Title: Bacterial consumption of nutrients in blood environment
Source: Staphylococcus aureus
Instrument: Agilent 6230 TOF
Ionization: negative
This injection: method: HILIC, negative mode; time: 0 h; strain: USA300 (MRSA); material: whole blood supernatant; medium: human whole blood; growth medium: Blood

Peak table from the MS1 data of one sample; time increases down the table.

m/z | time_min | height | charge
176.946 | 2.96 | 1.3e4 | -
312.060 | 2.96 | 1.3e4 | -
275.070 | 2.96 | 1.2e4 | -
540.266 | 2.96 | 1.1e4 | -
173.007 | 2.96 | 1.1e4 | -
378.236 | 2.96 | 1.1e4 | -
251.066 | 2.96 | 1.0e4 | -
313.048 | 2.96 | 9.5e3 | -
406.124 | 2.96 | 9.3e3 | -
343.117 | 2.96 | 8.1e3 | -
323.028 | 2.96 | 7.9e3 | -
822.421 | 2.96 | 7.8e3 | -
126.988 | 2.96 | 7.3e3 | -
214.078 | 2.96 | 7.0e3 | -
612.260 | 2.96 | 6.9e3 | -
250.058 | 2.98 | 3.4e4 | -
453.101 | 2.98 | 3.0e4 | -
311.049 | 2.98 | 2.2e4 | -
598.252 | 2.98 | 1.7e4 | 1
578.283 | 2.98 | 1.5e4 | -
469.126 | 2.98 | 1.3e4 | -
389.124 | 2.98 | 1.3e4 | -
237.077 | 2.98 | 1.2e4 | -
526.262 | 2.98 | 1.1e4 | -
411.131 | 2.98 | 1.1e4 | -
369.128 | 2.98 | 9.1e3 | -
201.045 | 2.98 | 9.0e3 | -
166.014 | 2.98 | 8.6e3 | -
554.277 | 2.98 | 8.2e3 | -
847.694 | 2.98 | 7.4e3 | 1
600.267 | 2.98 | 7.3e3 | -
741.191 | 2.98 | 6.9e3 | -
485.147 | 2.98 | 6.8e3 | -
385.130 | 2.98 | 6.2e3 | -
216.926 | 3.00 | 9.2e3 | -
695.335 | 3.00 | 7.8e3 | -
223.037 | 3.00 | 7.4e3 | -
353.207 | 3.00 | 7.3e3 | -
396.137 | 3.00 | 6.9e3 | -
126.986 | 3.00 | 6.7e3 | -
482.178 | 3.00 | 6.6e3 | -
277.071 | 3.01 | 4.0e4 | -
401.128 | 3.01 | 2.5e4 | 1
83.975 | 3.01 | 2.4e4 | -
304.088 | 3.01 | 1.7e4 | -
286.059 | 3.01 | 1.6e4 | -
553.267 | 3.01 | 1.4e4 | -
539.256 | 3.01 | 1.3e4 | -
279.068 | 3.01 | 1.2e4 | -
567.280 | 3.01 | 1.1e4 | -
475.152 | 3.01 | 1.1e4 | -
219.052 | 3.01 | 9.5e3 | -
258.068 | 3.01 | 8.9e3 | -
265.048 | 3.01 | 8.7e3 | -
1012.656 | 3.01 | 7.9e3 | -
183.023 | 3.01 | 7.5e3 | -
278.079 | 3.01 | 7.5e3 | -
449.066 | 3.01 | 7.3e3 | -
604.199 | 3.01 | 6.9e3 | -
253.050 | 3.01 | 6.3e3 | -
473.112 | 3.01 | 6.2e3 | -
576.268 | 3.03 | 2.0e4 | 1
425.162 | 3.03 | 9.7e3 | -
511.057 | 3.03 | 8.8e3 | -
353.141 | 3.03 | 8.4e3 | -
164.008 | 3.03 | 7.7e3 | -
245.045 | 3.05 | 1.4e4 | -
263.058 | 3.05 | 1.3e4 | -
214.924 | 3.05 | 1.0e4 | -
138.881 | 3.05 | 8.8e3 | -
222.050 | 3.05 | 6.2e3 | -
269.124 | 3.06 | 1.5e4 | -
176.841 | 3.06 | 1.3e4 | -
290.077 | 3.06 | 8.9e3 | -
236.089 | 3.06 | 8.4e3 | -
455.185 | 3.06 | 7.7e3 | -
695.328 | 3.06 | 7.5e3 | -
1026.670 | 3.06 | 6.3e3 | -
63.992 | 3.08 | 3.5e4 | -
329.091 | 3.08 | 1.0e4 | -
536.245 | 3.08 | 8.0e3 | -
283.133 | 3.08 | 7.0e3 | -
455.179 | 3.08 | 6.8e3 | -
361.095 | 3.08 | 6.4e3 | -
574.254 | 3.10 | 2.9e4 | 1
240.008 | 3.10 | 1.2e4 | -
1011.653 | 3.10 | 9.1e3 | -
694.213 | 3.10 | 6.9e3 | -
305.078 | 3.10 | 6.4e3 | -
293.052 | 3.11 | 1.7e4 | -
534.239 | 3.11 | 1.2e4 | -
596.236 | 3.11 | 8.4e3 | -
141.922 | 3.11 | 6.9e3 | -
229.111 | 3.11 | 6.5e3 | -
293.174 | 3.11 | 6.3e3 | -
165.020 | 3.13 | 2.7e4 | -
107.992 | 3.13 | 2.3e4 | -
550.252 | 3.13 | 1.2e4 | 1
219.049 | 3.13 | 8.5e3 | -
314.165 | 3.13 | 7.0e3 | -
301.135 | 3.13 | 6.8e3 | -
818.398 | 3.13 | 6.7e3 | 1
295.100 | 3.13 | 6.4e3 | -
452.276 | 3.15 | 3.3e4 | 1
323.097 | 3.15 | 1.1e4 | -
137.965 | 3.15 | 1.0e4 | -
323.160 | 3.15 | 7.1e3 | -
154.925 | 3.16 | 1.9e4 | -
237.082 | 3.16 | 1.8e4 | -
282.968 | 3.18 | 9.7e3 | -
157.979 | 3.18 | 9.0e3 | -
201.044 | 3.18 | 8.9e3 | -
167.018 | 3.18 | 8.9e3 | -
100.002 | 3.18 | 8.7e3 | -
156.922 | 3.18 | 7.6e3 | -
308.100 | 3.18 | 7.1e3 | -
254.914 | 3.18 | 6.9e3 | -
572.237 | 3.18 | 6.3e3 | -
62.988 | 3.20 | 2.6e4 | -
212.015 | 3.20 | 9.5e3 | -
396.145 | 3.20 | 7.1e3 | -
1037.989 | 3.21 | 8.8e3 | -
252.907 | 3.21 | 8.3e3 | -
371.117 | 3.21 | 6.2e3 | -
237.963 | 3.23 | 4.2e4 | -
70.946 | 3.23 | 1.2e4 | -
173.040 | 3.23 | 1.2e4 | -
499.043 | 3.23 | 7.4e3 | -
588.109 | 3.23 | 6.2e3 | -
211.934 | 3.25 | 1.3e4 | -
264.936 | 3.25 | 1.3e4 | -
617.004 | 3.25 | 7.2e3 | -
271.065 | 3.25 | 6.2e3 | -
445.074 | 3.26 | 1.3e4 | -
497.044 | 3.28 | 1.9e4 | -
328.115 | 3.28 | 1.6e4 | -
437.046 | 3.28 | 1.3e4 | -
559.046 | 3.28 | 1.1e4 | -
719.200 | 3.28 | 1.1e4 | -
643.211 | 3.28 | 7.9e3 | -
555.001 | 3.28 | 7.7e3 | -
640.274 | 3.28 | 7.2e3 | -
317.026 | 3.28 | 6.6e3 | -
323.162 | 3.28 | 6.6e3 | -
441.236 | 3.28 | 6.5e3 | -
622.234 | 3.28 | 6.3e3 | -
435.044 | 3.30 | 2.1e4 | -
221.901 | 3.30 | 2.0e4 | -
380.089 | 3.30 | 1.8e4 | -
161.912 | 3.30 | 7.9e3 | -
329.145 | 3.30 | 7.9e3 | -
161.041 | 3.30 | 6.9e3 | -
513.054 | 3.30 | 6.2e3 | -
341.099 | 3.31 | 1.1e4 | -
138.886 | 3.31 | 1.1e4 | -
388.122 | 3.31 | 1.0e4 | -
174.835 | 3.31 | 9.6e3 | -
445.137 | 3.31 | 8.3e3 | -
166.015 | 3.31 | 7.6e3 | -
193.814 | 3.31 | 7.4e3 | -
400.916 | 3.31 | 6.8e3 | -
390.214 | 3.31 | 6.5e3 | -
298.076 | 3.31 | 6.4e3 | -
240.098 | 3.33 | 1.7e4 | -
378.236 | 3.33 | 1.7e4 | -
581.209 | 3.33 | 1.1e4 | -
225.049 | 3.33 | 1.0e4 | -
139.013 | 3.33 | 9.1e3 | -
330.114 | 3.33 | 7.5e3 | -
366.141 | 3.33 | 7.4e3 | -
164.835 | 3.33 | 7.2e3 | -
499.306 | 3.33 | 6.8e3 | -
344.048 | 3.33 | 6.3e3 | -
201.801 | 3.35 | 1.5e4 | -
204.982 | 3.35 | 8.6e3 | -
339.096 | 3.36 | 2.3e4 | -
299.145 | 3.36 | 1.1e4 | -
151.873 | 3.36 | 9.0e3 | -
174.961 | 3.36 | 8.1e3 | -
173.988 | 3.36 | 8.1e3 | -
175.036 | 3.36 | 7.0e3 | -
304.089 | 3.38 | 2.9e4 | -
364.164 | 3.38 | 1.3e4 | -
72.943 | 3.38 | 8.8e3 | -
223.899 | 3.38 | 8.5e3 | -
475.151 | 3.38 | 8.4e3 | -
292.917 | 3.38 | 7.3e3 | -
431.131 | 3.38 | 7.2e3 | -
279.068 | 3.40 | 1.4e4 | -
183.028 | 3.40 | 7.8e3 | -
251.074 | 3.40 | 7.1e3 | -
205.838 | 3.40 | 7.0e3 | -
422.135 | 3.40 | 6.4e3 | -
277.070 | 3.41 | 3.5e4 | -
984.995 | 3.41 | 1.3e4 | -
420.129 | 3.43 | 2.0e4 | -
399.946 | 3.43 | 8.9e3 | -
219.052 | 3.43 | 7.7e3 | -
202.014 | 3.43 | 7.2e3 | -
309.142 | 3.43 | 6.6e3 | -
424.172 | 3.43 | 6.6e3 | -
401.129 | 3.45 | 2.3e4 | 1
202.093 | 3.45 | 1.3e4 | -
250.058 | 3.45 | 9.7e3 | -
1037.985 | 3.45 | 9.6e3 | -
355.128 | 3.45 | 8.3e3 | -
425.164 | 3.45 | 7.2e3 | -
239.043 | 3.45 | 6.9e3 | -
823.552 | 3.46 | 1.4e4 | 1
394.112 | 3.46 | 1.0e4 | -
330.116 | 3.46 | 6.6e3 | -
183.023 | 3.46 | 6.2e3 | -
469.122 | 3.48 | 1.4e4 | -
160.970 | 3.48 | 1.2e4 | -
410.160 | 3.48 | 1.1e4 | -
449.062 | 3.48 | 1.0e4 | -
451.055 | 3.48 | 7.4e3 | -
148.028 | 3.48 | 6.2e3 | -
230.012 | 3.50 | 8.3e3 | -
600.527 | 3.50 | 8.1e3 | -
385.139 | 3.50 | 6.9e3 | -
379.090 | 3.51 | 2.6e4 | -
269.129 | 3.51 | 2.2e4 | -
133.942 | 3.51 | 2.0e4 | -
173.046 | 3.51 | 1.5e4 | -
439.238 | 3.51 | 1.2e4 | -
362.942 | 3.51 | 7.4e3 | -
764.479 | 3.51 | 6.5e3 | -
137.891 | 3.53 | 3.1e4 | -
130.955 | 3.53 | 2.9e4 | -
200.096 | 3.53 | 2.3e4 | -
146.030 | 3.53 | 1.7e4 | -
323.098 | 3.53 | 1.1e4 | -
157.975 | 3.53 | 1.1e4 | -
218.965 | 3.53 | 1.0e4 | -
627.552 | 3.53 | 7.2e3 | -
511.060 | 3.53 | 7.1e3 | -
384.151 | 3.53 | 6.8e3 | -
601.526 | 3.53 | 6.5e3 | -
229.113 | 3.53 | 6.4e3 | -
171.055 | 3.55 | 2.8e4 | -
259.814 | 3.55 | 1.8e4 | -
232.937 | 3.55 | 1.0e4 | -
275.073 | 3.55 | 8.7e3 | -
173.991 | 3.55 | 8.0e3 | -
243.053 | 3.55 | 7.9e3 | -
203.041 | 3.55 | 6.2e3 | -
571.496 | 3.56 | 3.6e4 | 1
736.457 | 3.56 | 2.7e4 | -
167.835 | 3.56 | 1.3e4 | -
551.364 | 3.56 | 8.4e3 | -
737.454 | 3.58 | 2.6e4 | 1
311.049 | 3.58 | 1.6e4 | -
169.833 | 3.58 | 1.6e4 | -
383.142 | 3.58 | 1.1e4 | -
524.329 | 3.58 | 1.0e4 | -
411.149 | 3.58 | 8.1e3 | -
401.947 | 3.58 | 6.6e3 | -
257.817 | 3.60 | 2.7e4 | -
268.901 | 3.60 | 1.0e4 | -
204.978 | 3.60 | 8.4e3 | -
437.177 | 3.60 | 6.5e3 | -
762.472 | 3.61 | 3.3e4 | 1
235.965 | 3.61 | 1.8e4 | -
379.087 | 3.61 | 1.2e4 | -
97.965 | 3.61 | 8.1e3 | -
598.515 | 3.63 | 3.5e4 | -
144.033 | 3.63 | 2.6e4 | -
157.008 | 3.63 | 1.8e4 | -
626.546 | 3.63 | 1.3e4 | -
214.005 | 3.63 | 1.1e4 | -
301.069 | 3.63 | 1.0e4 | -
599.523 | 3.65 | 2.5e4 | -
369.122 | 3.66 | 1.2e4 | -
343.885 | 3.66 | 1.1e4 | -
148.027 | 3.66 | 6.6e3 | -
1063.932 | 3.66 | 6.3e3 | -
94.924 | 3.68 | 1.5e4 | -
180.839 | 3.68 | 8.0e3 | -
255.821 | 3.70 | 2.1e4 | -
171.830 | 3.70 | 1.0e4 | -
265.140 | 3.70 | 9.3e3 | -
201.048 | 3.70 | 7.8e3 | -
345.882 | 3.70 | 7.7e3 | -
230.009 | 3.70 | 6.9e3 | -
170.832 | 3.71 | 1.3e4 | -
396.146 | 3.71 | 1.1e4 | -
411.152 | 3.71 | 7.4e3 | -
717.051 | 3.71 | 6.6e3 | -
369.118 | 3.73 | 1.1e4 | -
659.093 | 3.73 | 9.9e3 | -
254.919 | 3.73 | 6.6e3 | -
116.928 | 3.75 | 3.8e4 | -
601.136 | 3.75 | 2.1e4 | 1
597.097 | 3.75 | 1.9e4 | 1
617.154 | 3.75 | 1.4e4 | -
187.009 | 3.75 | 9.7e3 | -
198.070 | 3.75 | 7.3e3 | -
390.864 | 3.75 | 7.2e3 | -
215.916 | 3.75 | 6.4e3 | -
193.938 | 3.75 | 6.2e3 | -
328.185 | 3.76 | 1.8e4 | -
566.157 | 3.76 | 1.3e4 | 1
1067.929 | 3.76 | 9.8e3 | -
232.934 | 3.76 | 9.4e3 | -
549.166 | 3.78 | 4.2e4 | 1
264.936 | 3.78 | 1.2e4 | -
699.476 | 3.78 | 6.8e3 | -
162.838 | 3.80 | 1.9e4 | -
607.125 | 3.80 | 1.2e4 | -
103.001 | 3.80 | 9.3e3 | -
172.048 | 3.80 | 9.2e3 | -
341.193 | 3.80 | 8.5e3 | -
222.908 | 3.80 | 6.7e3 | -
168.836 | 3.81 | 8.6e3 | -
1021.591 | 3.83 | 1.1e4 | -
174.967 | 3.83 | 8.8e3 | -
195.928 | 3.83 | 8.2e3 | -
208.937 | 3.85 | 4.1e4 | -
133.939 | 3.85 | 1.6e4 | -
172.835 | 3.85 | 1.2e4 | -
138.881 | 3.85 | 9.1e3 | -
137.961 | 3.85 | 6.4e3 | -
211.963 | 3.86 | 3.4e4 | -
118.928 | 3.86 | 7.6e3 | -
270.916 | 3.88 | 8.7e3 | -
192.939 | 3.90 | 3.8e4 | -
92.927 | 3.90 | 2.4e4 | -
215.874 | 3.90 | 1.0e4 | -
439.241 | 3.90 | 9.8e3 | -
236.091 | 3.90 | 6.2e3 | -
840.532 | 3.91 | 1.6e4 | -
295.903 | 3.91 | 9.4e3 | -
321.913 | 3.93 | 1.5e4 | -
264.938 | 3.93 | 1.1e4 | -
215.918 | 3.93 | 1.1e4 | -
1037.983 | 3.93 | 9.0e3 | -
379.152 | 3.93 | 9.0e3 | -
138.876 | 3.93 | 6.4e3 | -
219.958 | 3.95 | 3.4e4 | -
241.940 | 3.95 | 2.6e4 | -
160.841 | 3.95 | 2.2e4 | -
240.936 | 3.95 | 1.1e4 | -
390.871 | 3.95 | 7.0e3 | -
277.909 | 3.95 | 6.6e3 | -
286.936 | 3.95 | 6.5e3 | -
117.927 | 3.95 | 6.4e3 | -
216.921 | 3.96 | 2.3e4 | -
842.540 | 3.96 | 1.5e4 | -
374.876 | 3.96 | 8.3e3 | -
162.967 | 3.96 | 7.5e3 | -
209.939 | 3.96 | 6.7e3 | -
296.893 | 3.98 | 1.6e4 | -
121.943 | 3.98 | 1.5e4 | -
236.925 | 3.98 | 1.0e4 | -
225.055 | 3.98 | 8.5e3 | -
317.921 | 4.00 | 3.9e4 | -
238.926 | 4.00 | 1.9e4 | -
303.921 | 4.00 | 1.4e4 | -
320.916 | 4.00 | 1.1e4 | -
841.536 | 4.00 | 9.8e3 | -
216.029 | 4.00 | 8.8e3 | -
352.914 | 4.01 | 1.4e4 | -
235.089 | 4.01 | 8.7e3 | -
172.049 | 4.01 | 7.4e3 | -
230.004 | 4.01 | 6.3e3 | -
176.947 | 4.03 | 2.7e4 | -
178.942 | 4.03 | 2.3e4 | -
223.949 | 4.03 | 1.4e4 | -
258.916 | 4.03 | 1.4e4 | -
164.956 | 4.03 | 8.4e3 | -
221.952 | 4.05 | 3.9e4 | -
276.909 | 4.05 | 3.6e4 | -
301.925 | 4.05 | 2.2e4 | -
256.924 | 4.05 | 1.6e4 | -
160.965 | 4.05 | 1.3e4 | -
195.932 | 4.05 | 9.4e3 | -
814.515 | 4.05 | 8.5e3 | 1
318.919 | 4.05 | 8.3e3 | -
201.048 | 4.05 | 6.8e3 | -
293.912 | 4.06 | 2.1e4 | -
198.921 | 4.06 | 1.2e4 | -
243.041 | 4.06 | 7.3e3 | -
138.886 | 4.06 | 6.1e3 | -
824.544 | 4.08 | 1.2e4 | -
301.072 | 4.08 | 1.1e4 | -
204.975 | 4.08 | 9.8e3 | -
296.977 | 4.08 | 8.6e3 | -
299.925 | 4.08 | 7.9e3 | -
84.006 | 4.08 | 6.3e3 | -
843.547 | 4.10 | 1.3e4 | 1
874.489 | 4.10 | 9.4e3 | 1
876.499 | 4.10 | 8.2e3 | -
374.883 | 4.10 | 7.0e3 | -
271.069 | 4.10 | 6.9e3 | -
291.925 | 4.11 | 1.5e4 | -
278.113 | 4.11 | 1.4e4 | -
138.859 | 4.11 | 6.5e3 | -
351.056 | 4.13 | 7.7e3 | -
884.517 | 4.15 | 1.4e4 | -
